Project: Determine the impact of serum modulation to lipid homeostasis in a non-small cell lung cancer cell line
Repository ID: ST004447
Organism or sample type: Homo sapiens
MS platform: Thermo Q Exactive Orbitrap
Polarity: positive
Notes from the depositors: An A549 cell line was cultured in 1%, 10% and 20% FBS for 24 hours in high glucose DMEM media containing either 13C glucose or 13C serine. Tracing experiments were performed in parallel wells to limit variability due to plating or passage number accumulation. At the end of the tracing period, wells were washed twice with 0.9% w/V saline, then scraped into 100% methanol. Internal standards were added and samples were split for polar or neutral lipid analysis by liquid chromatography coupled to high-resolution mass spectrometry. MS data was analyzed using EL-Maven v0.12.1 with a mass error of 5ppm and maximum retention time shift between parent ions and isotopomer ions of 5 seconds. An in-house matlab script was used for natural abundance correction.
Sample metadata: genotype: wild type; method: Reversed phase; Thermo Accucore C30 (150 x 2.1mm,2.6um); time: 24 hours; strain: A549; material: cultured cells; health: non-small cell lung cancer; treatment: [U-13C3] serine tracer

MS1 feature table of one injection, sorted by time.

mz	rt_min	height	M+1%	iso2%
254.161	34.08	2.9e5	-	-
801.142	34.09	8.3e4	-	-
685.435	34.11	1.2e5	-	-
329.156	34.18	1.2e5	-	-
341.028	34.22	1.0e5	-	-
337.074	34.24	2.4e5	17	-
393.297	34.25	2.1e5	-	-
425.214	34.25	1.2e5	-	-
327.141	34.29	1.1e5	-	-
241.101	34.32	3.6e5	-	-
277.061	34.35	1.0e5	-	-
409.016	34.38	8.2e4	-	-
565.353	34.42	8.7e4	-	-
241.068	34.46	8.2e4	-	-
277.082	34.47	3.4e5	-	-
299.043	34.47	2.4e5	-	-
271.115	34.47	2.3e5	-	-
485.112	34.47	1.9e5	-	-
285.065	34.48	9.3e4	-	-
487.032	34.48	8.9e4	-	-
301.140	34.50	1.3e5	-	-
366.108	34.54	1.0e5	-	-
360.150	34.59	2.0e5	-	-
299.065	34.60	1.3e5	-	-
343.208	34.63	1.4e5	-	-
469.168	34.63	1.2e5	-	-
519.241	34.65	1.8e5	-	-
645.272	34.67	3.7e5	-	-
411.093	34.69	2.9e5	-	-
387.235	34.70	1.1e5	-	-
821.377	34.70	1.0e5	-	-
331.208	34.73	8.5e4	-	-
419.044	34.76	1.6e5	-	-
329.193	34.76	9.7e4	-	-
351.057	34.78	1.4e5	-	-
242.925	34.79	1.2e5	-	-
661.246	34.79	1.2e5	-	-
447.292	34.79	1.0e5	-	-
326.129	34.80	6.9e5	-	-
216.922	34.80	1.7e5	-	-
389.250	34.80	1.7e5	-	-
501.086	34.80	1.3e5	37	-
400.167	34.80	1.0e5	-	-
556.859	34.80	9.0e4	-	-
217.104	34.81	2.0e5	-	-
427.067	34.81	1.4e5	28	-
430.913	34.82	2.8e5	-	-
646.275	34.82	1.3e5	-	-
362.926	34.83	2.1e5	-	-
294.939	34.83	1.2e5	-	-
488.872	34.83	1.0e5	-	-
352.897	34.83	1.0e5	-	-
398.150	34.84	2.7e5	-	-
498.901	34.84	1.6e5	-	-
566.891	34.84	1.1e5	-	-
226.951	34.85	7.0e5	-	-
348.201	34.85	2.1e5	-	-
258.110	34.85	2.0e5	-	-
420.884	34.85	1.5e5	-	-
214.144	35.07	6.6e5	12	-
220.040	35.07	1.1e5	-	-
234.170	35.07	8.5e4	-	-
220.040	35.40	1.1e5	-	-
220.040	35.59	1.8e5	-	-
218.175	35.73	9.4e4	-	-
216.160	35.73	8.8e4	-	-
234.170	35.73	8.2e4	-	-
